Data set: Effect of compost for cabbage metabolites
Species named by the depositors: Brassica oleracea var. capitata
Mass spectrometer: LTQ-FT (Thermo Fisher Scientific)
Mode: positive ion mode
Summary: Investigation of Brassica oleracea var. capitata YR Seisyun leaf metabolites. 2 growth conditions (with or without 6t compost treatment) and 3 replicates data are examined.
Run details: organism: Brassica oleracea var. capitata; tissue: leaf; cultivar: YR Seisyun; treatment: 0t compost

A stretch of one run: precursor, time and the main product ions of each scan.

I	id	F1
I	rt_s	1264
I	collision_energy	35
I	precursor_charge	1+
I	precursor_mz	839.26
m/e | height
:-: | :-:
291.23 | 82
309.16 | 239
351.07 | 87
369.13 | 1000
471.03 | 776
677.06 | 53

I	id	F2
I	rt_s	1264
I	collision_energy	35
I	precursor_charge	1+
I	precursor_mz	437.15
m/e | height
:-: | :-:
308.11 | 1000

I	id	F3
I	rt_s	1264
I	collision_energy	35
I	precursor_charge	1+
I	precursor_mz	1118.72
m/e | height
:-: | :-:
349.51 | 62
533.51 | 126
626.36 | 481
731.33 | 127
740.20 | 285
859.05 | 496
878.24 | 229
892.20 | 646
893.29 | 469
894.30 | 489
954.22 | 423
956.37 | 336
969.31 | 901
971.52 | 250
1042.95 | 561
1082.56 | 1000
1100.44 | 340

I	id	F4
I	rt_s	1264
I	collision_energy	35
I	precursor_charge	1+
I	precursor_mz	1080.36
m/e | height
:-: | :-:
638.13 | 206
655.26 | 547
676.13 | 817
707.44 | 283
729.53 | 271
738.54 | 346
744.02 | 324
784.55 | 463
797.62 | 1000
862.86 | 701
864.53 | 239
901.31 | 305
915.22 | 101
948.79 | 334
949.71 | 122
960.19 | 881
994.43 | 878
1052.52 | 271

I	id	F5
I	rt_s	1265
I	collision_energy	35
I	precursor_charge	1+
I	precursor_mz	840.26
m/e | height
:-: | :-:
291.22 | 104
309.31 | 183
310.18 | 46
351.01 | 48
368.98 | 1000
370.12 | 71
471.10 | 934
472.12 | 85
676.76 | 80
766.07 | 95
781.95 | 60

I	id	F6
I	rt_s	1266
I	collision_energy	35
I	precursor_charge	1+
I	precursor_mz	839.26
m/e | height
:-: | :-:
291.15 | 81
309.07 | 195
351.07 | 114
369.10 | 1000
471.02 | 711
676.85 | 43

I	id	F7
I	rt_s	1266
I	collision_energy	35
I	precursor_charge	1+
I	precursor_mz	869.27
m/e | height
:-: | :-:
339.16 | 436
351.00 | 100
369.12 | 1000
501.01 | 411
531.03 | 76
544.51 | 46
707.16 | 168
778.46 | 55

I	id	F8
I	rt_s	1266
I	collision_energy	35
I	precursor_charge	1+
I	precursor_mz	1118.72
m/e | height
:-: | :-:
458.04 | 211
461.07 | 110
500.70 | 49
616.87 | 150
630.24 | 244
680.00 | 199
794.05 | 268
853.07 | 151
876.85 | 245
893.38 | 280
894.42 | 1000
934.19 | 109
1059.75 | 635
1090.45 | 146
1100.32 | 119

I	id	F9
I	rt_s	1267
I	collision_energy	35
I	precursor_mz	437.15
m/e | height
:-: | :-:
308.06 | 1000

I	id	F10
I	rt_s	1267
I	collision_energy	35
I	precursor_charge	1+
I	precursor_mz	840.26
m/e | height
:-: | :-:
291.16 | 177
292.37 | 82
309.17 | 418
310.03 | 150
351.13 | 100
369.14 | 1000
370.10 | 473
470.55 | 99
471.16 | 937
472.11 | 948
509.40 | 74
595.24 | 68
601.18 | 107
625.29 | 148
646.87 | 116
678.30 | 96
680.11 | 120
695.30 | 75
702.05 | 121
708.73 | 132
709.86 | 87
711.43 | 72
751.42 | 90
765.27 | 123
766.55 | 73
808.88 | 167
817.81 | 234
822.23 | 358

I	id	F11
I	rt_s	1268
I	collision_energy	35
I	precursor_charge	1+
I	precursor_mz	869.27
m/e | height
:-: | :-:
339.04 | 428
351.15 | 76
369.09 | 1000
500.93 | 479
530.98 | 100
545.36 | 55
706.87 | 172

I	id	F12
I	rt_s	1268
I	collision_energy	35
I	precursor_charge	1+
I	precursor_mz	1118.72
m/e | height
:-: | :-:
541.59 | 139
739.23 | 94
775.35 | 214
868.62 | 47
870.97 | 913
891.96 | 53
892.69 | 110
893.68 | 1000
894.33 | 854
899.39 | 64
987.41 | 106
1004.35 | 58
1044.18 | 245
1054.55 | 121
1100.66 | 132

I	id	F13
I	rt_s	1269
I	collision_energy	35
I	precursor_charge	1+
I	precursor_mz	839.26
m/e | height
:-: | :-:
257.96 | 96
291.31 | 55
309.04 | 220
351.09 | 112
369.16 | 1000
453.14 | 41
471.08 | 781
515.19 | 55
531.40 | 41
555.14 | 42
583.43 | 83
641.26 | 42
676.05 | 87
677.37 | 73
685.97 | 71
693.77 | 52
694.93 | 50
699.34 | 85
702.47 | 45
707.89 | 290
764.87 | 193
810.54 | 63
820.43 | 139
822.58 | 60

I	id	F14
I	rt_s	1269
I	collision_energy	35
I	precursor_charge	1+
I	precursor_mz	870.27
m/e | height
:-: | :-:
310.93 | 74
321.07 | 57
338.17 | 64
339.18 | 896
339.89 | 503
344.15 | 87
351.19 | 83
352.12 | 126
369.17 | 1000
370.15 | 971
449.95 | 98
501.22 | 439
502.20 | 739
551.31 | 96
583.39 | 56
671.14 | 52
671.98 | 47
673.06 | 63
675.99 | 96
682.35 | 82
708.26 | 175
761.36 | 62
772.66 | 75
795.84 | 148
826.02 | 161
841.39 | 70
848.18 | 55
851.04 | 147

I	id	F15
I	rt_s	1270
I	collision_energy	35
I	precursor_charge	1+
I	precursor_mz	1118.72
m/e | height
:-: | :-:
757.11 | 115
892.02 | 111
894.11 | 1000
899.52 | 252
908.26 | 212
994.20 | 323

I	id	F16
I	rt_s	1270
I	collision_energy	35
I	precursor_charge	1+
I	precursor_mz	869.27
m/e | height
:-: | :-:
320.97 | 98
339.13 | 692
351.04 | 116
369.15 | 1000
438.60 | 58
459.02 | 58
479.25 | 40
500.84 | 493
531.02 | 45
544.95 | 57
706.40 | 108
707.06 | 230
721.93 | 135
780.51 | 104
794.34 | 116
804.36 | 90
805.13 | 67
806.43 | 53
809.11 | 53
814.45 | 93
832.62 | 120
850.22 | 63
851.44 | 58

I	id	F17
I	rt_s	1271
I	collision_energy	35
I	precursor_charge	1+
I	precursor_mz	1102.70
m/e | height
:-: | :-:
339.20 | 40
485.31 | 193
486.25 | 145
607.22 | 106
647.27 | 292
648.30 | 179
665.25 | 1000
666.38 | 443
891.54 | 44
892.48 | 103
971.64 | 47
1043.38 | 134
1044.48 | 112
1083.51 | 188
1084.58 | 332

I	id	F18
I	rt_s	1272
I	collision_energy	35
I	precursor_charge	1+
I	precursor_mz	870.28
m/e | height
:-: | :-:
262.45 | 79
339.04 | 568
340.31 | 177
369.26 | 1000
370.02 | 634
374.08 | 111
410.23 | 115
456.16 | 190
501.35 | 110
502.09 | 399
506.23 | 143
523.23 | 236
551.47 | 137
654.38 | 497
660.22 | 273
689.20 | 56
706.68 | 101
707.35 | 124
708.31 | 98
766.32 | 147
788.39 | 52
799.53 | 286
805.97 | 258
829.98 | 662
830.89 | 606
852.60 | 205
853.28 | 87

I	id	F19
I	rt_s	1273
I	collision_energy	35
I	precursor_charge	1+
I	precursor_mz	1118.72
m/e | height
:-: | :-:
682.34 | 577
802.11 | 467
893.46 | 616
894.27 | 1000
956.31 | 447
1092.14 | 318
1100.51 | 955

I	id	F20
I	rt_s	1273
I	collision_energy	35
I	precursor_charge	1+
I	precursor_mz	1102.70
m/e | height
:-: | :-:
339.17 | 55
485.25 | 240
486.24 | 184
487.18 | 42
504.36 | 59
607.27 | 146
608.15 | 56
632.50 | 41
647.26 | 289
648.39 | 185
664.68 | 68
665.29 | 1000
666.30 | 487
745.24 | 43
891.54 | 57
892.35 | 61
970.39 | 66
971.55 | 68
1043.36 | 132
1044.39 | 116
1083.55 | 223
1084.61 | 341

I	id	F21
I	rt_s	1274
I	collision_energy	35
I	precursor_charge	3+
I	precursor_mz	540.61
m/e | height
:-: | :-:
288.13 | 285
362.99 | 206
447.21 | 399
450.47 | 343
459.88 | 1000
465.88 | 268
474.96 | 436
494.48 | 566
496.06 | 269
513.12 | 151
521.94 | 524
523.16 | 189
526.20 | 135
617.96 | 607
713.94 | 484
775.06 | 393
1151.94 | 352

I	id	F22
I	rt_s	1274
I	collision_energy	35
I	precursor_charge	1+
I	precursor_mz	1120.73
m/e | height
:-: | :-:
359.87 | 272
574.72 | 263
575.36 | 188
605.08 | 127
646.07 | 213
666.81 | 328
738.32 | 388
765.55 | 174
766.33 | 249
778.06 | 805
835.48 | 272
852.54 | 559
878.05 | 191
879.48 | 101
890.03 | 176
948.92 | 140
973.55 | 227
989.81 | 1000
990.46 | 330
1003.11 | 353
1007.55 | 376
1010.57 | 194
1021.52 | 445
1088.26 | 177
1090.46 | 344
1093.54 | 316
1098.39 | 633
1102.87 | 329

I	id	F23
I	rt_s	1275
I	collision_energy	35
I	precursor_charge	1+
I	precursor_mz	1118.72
m/e | height
:-: | :-:
494.17 | 397
500.10 | 71
669.19 | 1000
760.31 | 156
762.42 | 458
827.13 | 582
921.94 | 550
956.22 | 400
1100.03 | 382
1100.87 | 99

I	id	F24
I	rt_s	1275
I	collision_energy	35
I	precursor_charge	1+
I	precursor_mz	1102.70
m/e | height
:-: | :-:
339.21 | 59
391.34 | 51
485.32 | 252
486.35 | 132
535.98 | 40
607.20 | 86
608.38 | 61
647.28 | 307
648.33 | 149
665.29 | 1000
666.34 | 561
891.34 | 57
892.27 | 153
893.40 | 59
970.52 | 74
1043.42 | 119
1044.57 | 158
1083.58 | 235
1084.67 | 259

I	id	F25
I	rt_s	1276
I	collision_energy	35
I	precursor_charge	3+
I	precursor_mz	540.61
m/e | height
:-: | :-:
276.35 | 296
297.35 | 101
327.21 | 214
342.96 | 182
378.12 | 100
396.18 | 236
411.10 | 463
459.22 | 882
476.47 | 353
483.00 | 385
491.28 | 534
496.27 | 1000
497.86 | 518
498.58 | 180
509.97 | 435
511.28 | 79
512.23 | 115
513.29 | 121
520.72 | 131
522.46 | 208
523.23 | 247
525.37 | 188
526.26 | 168
545.59 | 220
575.34 | 127
627.35 | 255
648.28 | 708
757.36 | 385

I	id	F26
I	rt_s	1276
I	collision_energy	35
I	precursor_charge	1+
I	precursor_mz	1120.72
m/e | height
:-: | :-:
342.07 | 108
501.16 | 68
515.18 | 43
566.05 | 76
596.44 | 157
651.57 | 67
654.46 | 267
765.26 | 191
777.85 | 71
857.68 | 67
877.70 | 45
890.25 | 94
909.43 | 120
987.92 | 61
989.85 | 1000
1010.57 | 101
1062.69 | 40
1092.62 | 54
1093.54 | 153
1103.61 | 56

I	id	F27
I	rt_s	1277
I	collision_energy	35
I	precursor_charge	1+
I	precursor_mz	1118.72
m/e | height
:-: | :-:
366.98 | 235
724.51 | 999
1019.89 | 636
1023.77 | 1000
1072.85 | 706
1090.46 | 302

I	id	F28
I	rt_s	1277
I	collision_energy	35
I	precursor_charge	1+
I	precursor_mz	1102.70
m/e | height
:-: | :-:
339.19 | 90
485.30 | 279
486.28 | 181
487.27 | 52
607.30 | 62
608.38 | 43
632.32 | 44
647.26 | 276
648.25 | 322
665.32 | 1000
666.29 | 756
746.41 | 52
834.47 | 43
891.41 | 93
892.34 | 102
893.48 | 53
971.66 | 90
988.54 | 41
989.45 | 89
1043.44 | 112
1044.51 | 223
1083.64 | 226
1084.66 | 379

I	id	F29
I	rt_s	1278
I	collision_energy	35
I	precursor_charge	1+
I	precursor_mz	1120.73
m/e | height
:-: | :-:
508.82 | 126
574.01 | 350
605.54 | 120
677.78 | 732
719.49 | 173
722.23 | 133
738.18 | 310
765.37 | 188
778.07 | 132
795.16 | 271
838.10 | 160
842.54 | 153
863.39 | 304
878.33 | 733
879.30 | 178
890.27 | 81
970.35 | 244
990.01 | 909
994.58 | 620
1003.65 | 138
1007.52 | 641
1009.38 | 345
1010.89 | 132
1029.99 | 237
1072.87 | 91
1093.46 | 433
1097.13 | 266
1102.20 | 1000

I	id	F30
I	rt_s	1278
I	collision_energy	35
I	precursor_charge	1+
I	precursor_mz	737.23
m/e | height
:-: | :-:
207.19 | 171
351.19 | 164
369.01 | 1000

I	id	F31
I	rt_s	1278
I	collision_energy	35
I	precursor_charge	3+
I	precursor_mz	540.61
m/e | height
:-: | :-:
219.09 | 124
319.30 | 88
379.34 | 100
407.46 | 83
411.29 | 41
420.22 | 95
421.48 | 120
422.21 | 50
459.18 | 349
459.95 | 177
491.38 | 204
496.27 | 58
504.30 | 102
510.01 | 327
511.61 | 135
519.36 | 130
522.25 | 280
523.14 | 172
526.13 | 73
582.55 | 60
697.54 | 90
736.68 | 1000

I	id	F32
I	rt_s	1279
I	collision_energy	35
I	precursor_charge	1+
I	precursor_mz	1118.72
m/e | height
:-: | :-:
547.19 | 79
643.24 | 44
759.03 | 133
761.43 | 271
762.14 | 202
780.76 | 230
878.62 | 384
930.51 | 1000
987.39 | 149
1038.25 | 457
1038.85 | 603
1041.32 | 700
1081.93 | 145
1104.86 | 362

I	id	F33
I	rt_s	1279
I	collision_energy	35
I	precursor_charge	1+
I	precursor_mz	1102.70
m/e | height
:-: | :-:
339.20 | 93
391.29 | 48
485.34 | 299
486.31 | 216
487.31 | 79
505.16 | 44
607.33 | 132
608.28 | 81
620.28 | 41
633.37 | 42
647.23 | 289
648.21 | 372
665.25 | 798
666.32 | 1000
745.94 | 40
746.55 | 64
892.38 | 164
893.35 | 80
971.49 | 63
988.62 | 50
989.44 | 72
1043.36 | 79
1044.38 | 313
1074.46 | 73
1083.94 | 81
1084.68 | 477

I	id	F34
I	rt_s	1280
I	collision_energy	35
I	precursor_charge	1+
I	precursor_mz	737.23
m/e | height
:-: | :-:
207.03 | 153
351.07 | 138
369.13 | 1000

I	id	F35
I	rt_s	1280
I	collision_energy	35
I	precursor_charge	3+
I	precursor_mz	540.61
m/e | height
:-: | :-:
379.04 | 68
399.66 | 52
410.92 | 66
459.50 | 109
483.74 | 72
484.42 | 40
491.38 | 76
510.04 | 83
512.98 | 43
522.22 | 90
523.31 | 53
582.78 | 108
679.94 | 45
736.54 | 1000

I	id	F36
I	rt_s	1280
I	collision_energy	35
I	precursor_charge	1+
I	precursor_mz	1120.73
m/e | height
:-: | :-:
665.90 | 311
667.00 | 142
723.00 | 294
747.88 | 98
778.01 | 473
795.77 | 106
863.52 | 226
869.89 | 107
875.86 | 152
877.78 | 431
879.80 | 248
890.11 | 70
897.25 | 98
921.70 | 207
922.57 | 469
934.43 | 299
940.61 | 212
964.91 | 89
988.66 | 136
989.40 | 156
990.03 | 973
994.84 | 80
1010.36 | 245
1010.97 | 301
1039.83 | 167
1093.60 | 233
1102.12 | 468
1103.53 | 1000

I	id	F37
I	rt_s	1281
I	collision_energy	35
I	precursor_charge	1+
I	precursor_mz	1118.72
m/e | height
:-: | :-:
535.44 | 308
668.36 | 299
761.22 | 813
762.63 | 640
852.92 | 510
942.95 | 97
956.50 | 1000
971.34 | 355
978.63 | 813
1031.36 | 373
1100.01 | 451

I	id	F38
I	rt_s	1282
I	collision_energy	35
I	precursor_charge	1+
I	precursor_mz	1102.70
m/e | height
:-: | :-:
339.17 | 74
485.35 | 218
486.28 | 145
504.30 | 50
607.34 | 68
647.29 | 278
648.40 | 117
665.26 | 1000
666.31 | 406
745.34 | 46
891.38 | 84
892.44 | 93
970.50 | 58
971.53 | 60
988.55 | 55
989.58 | 42
1043.43 | 128
1044.55 | 99
1083.56 | 165
1084.67 | 249

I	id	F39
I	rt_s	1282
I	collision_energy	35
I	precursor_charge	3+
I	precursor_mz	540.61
m/e | height
:-: | :-:
189.28 | 75
216.81 | 256
264.18 | 179
266.23 | 55
268.31 | 211
297.51 | 153
309.99 | 178
317.29 | 251
325.66 | 160
341.56 | 178
376.51 | 101
378.02 | 1000
420.50 | 154
425.93 | 503
443.77 | 422
445.06 | 246
480.10 | 187
483.06 | 114
513.07 | 297
522.09 | 727
523.06 | 110
626.40 | 316
736.32 | 719
745.15 | 941

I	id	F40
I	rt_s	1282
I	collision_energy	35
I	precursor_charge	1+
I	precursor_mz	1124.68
m/e | height
:-: | :-:
994.57 | 67
995.64 | 71
1065.66 | 1000
1066.65 | 951
1105.66 | 247
1106.63 | 249

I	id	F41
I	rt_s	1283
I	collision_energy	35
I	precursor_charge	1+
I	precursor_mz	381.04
m/e | height
:-: | :-:
312.04 | 402
312.96 | 1000

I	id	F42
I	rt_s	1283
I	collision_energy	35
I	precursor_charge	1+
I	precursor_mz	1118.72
m/e | height
:-: | :-:
365.28 | 125
598.95 | 258
746.42 | 190
878.37 | 292
955.54 | 68
956.48 | 179
998.89 | 801
999.96 | 118
1056.27 | 366
1059.47 | 1000
1070.13 | 61
1087.15 | 131
1100.05 | 339
1100.71 | 96

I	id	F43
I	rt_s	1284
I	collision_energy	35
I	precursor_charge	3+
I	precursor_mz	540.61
m/e | height
:-: | :-:
310.16 | 41
361.03 | 210
411.07 | 96
427.36 | 78
442.48 | 65
469.49 | 57
480.90 | 110
482.32 | 138
483.49 | 107
509.88 | 80
513.13 | 70
516.95 | 83
523.25 | 97
526.47 | 293
555.41 | 164
571.73 | 64
688.45 | 70
736.48 | 1000
1033.25 | 68

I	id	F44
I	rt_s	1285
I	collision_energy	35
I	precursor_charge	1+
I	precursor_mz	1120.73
m/e | height
:-: | :-:
433.11 | 77
533.90 | 148
610.70 | 66
653.25 | 214
666.16 | 119
698.36 | 126
712.37 | 85
724.06 | 77
734.42 | 59
750.36 | 210
778.04 | 88
836.43 | 353
878.45 | 100
879.35 | 599
889.85 | 456
950.34 | 74
990.10 | 1000
994.28 | 281
1007.33 | 361
1008.06 | 167
1009.37 | 141
1010.69 | 74
1036.51 | 56
1042.82 | 259
1077.25 | 93
1093.98 | 833
1096.85 | 432
1103.66 | 156

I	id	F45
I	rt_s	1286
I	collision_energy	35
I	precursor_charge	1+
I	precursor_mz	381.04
m/e | height
:-: | :-:
311.98 | 329
312.98 | 1000

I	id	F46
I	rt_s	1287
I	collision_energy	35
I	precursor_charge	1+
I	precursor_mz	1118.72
m/e | height
:-: | :-:
666.49 | 439
727.25 | 233
800.47 | 319
817.75 | 675
894.27 | 1000

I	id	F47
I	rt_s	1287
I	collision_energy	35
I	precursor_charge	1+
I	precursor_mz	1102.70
m/e | height
:-: | :-:
339.19 | 71
391.36 | 42
485.31 | 258
486.24 | 204
487.40 | 50
504.28 | 68
598.29 | 44
607.32 | 146
608.42 | 47
647.30 | 318
648.32 | 182
665.24 | 1000
666.36 | 718
891.43 | 40
892.35 | 122
971.36 | 75
1043.39 | 95
1044.44 | 104
1074.63 | 55
1083.65 | 172
1084.63 | 321

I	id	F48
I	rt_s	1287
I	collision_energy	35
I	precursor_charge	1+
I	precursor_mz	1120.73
m/e | height
:-: | :-:
454.12 | 153
554.96 | 199
589.91 | 300
777.77 | 47
781.60 | 83
877.90 | 57
879.29 | 140
889.89 | 342
895.94 | 89
902.69 | 379
921.26 | 179
926.00 | 166
930.46 | 208
990.01 | 1000
994.08 | 176
1002.42 | 64
1015.87 | 147
1022.35 | 132
1058.07 | 801
1062.99 | 116
1077.49 | 116
1090.33 | 107
1092.81 | 73
1094.02 | 157
1102.46 | 108

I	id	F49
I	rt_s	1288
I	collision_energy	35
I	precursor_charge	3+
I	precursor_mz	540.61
m/e | height
:-: | :-:
189.08 | 240
191.27 | 56
219.24 | 1000
236.51 | 285
266.98 | 104
284.97 | 79
346.55 | 47
349.21 | 94
355.35 | 60
362.51 | 84
379.32 | 72
381.40 | 41
397.29 | 74
432.36 | 150
472.02 | 45
473.26 | 94
498.80 | 104
505.23 | 336
512.30 | 111
523.18 | 104

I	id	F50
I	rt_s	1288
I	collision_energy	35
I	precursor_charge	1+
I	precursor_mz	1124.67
m/e | height
:-: | :-:
994.55 | 67
995.68 | 65
1065.63 | 819
1066.61 | 1000
1105.66 | 189
1106.64 | 251

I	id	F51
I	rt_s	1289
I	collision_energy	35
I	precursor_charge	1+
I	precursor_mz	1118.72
m/e | height
:-: | :-:
893.03 | 721
1058.87 | 344
1082.21 | 1000
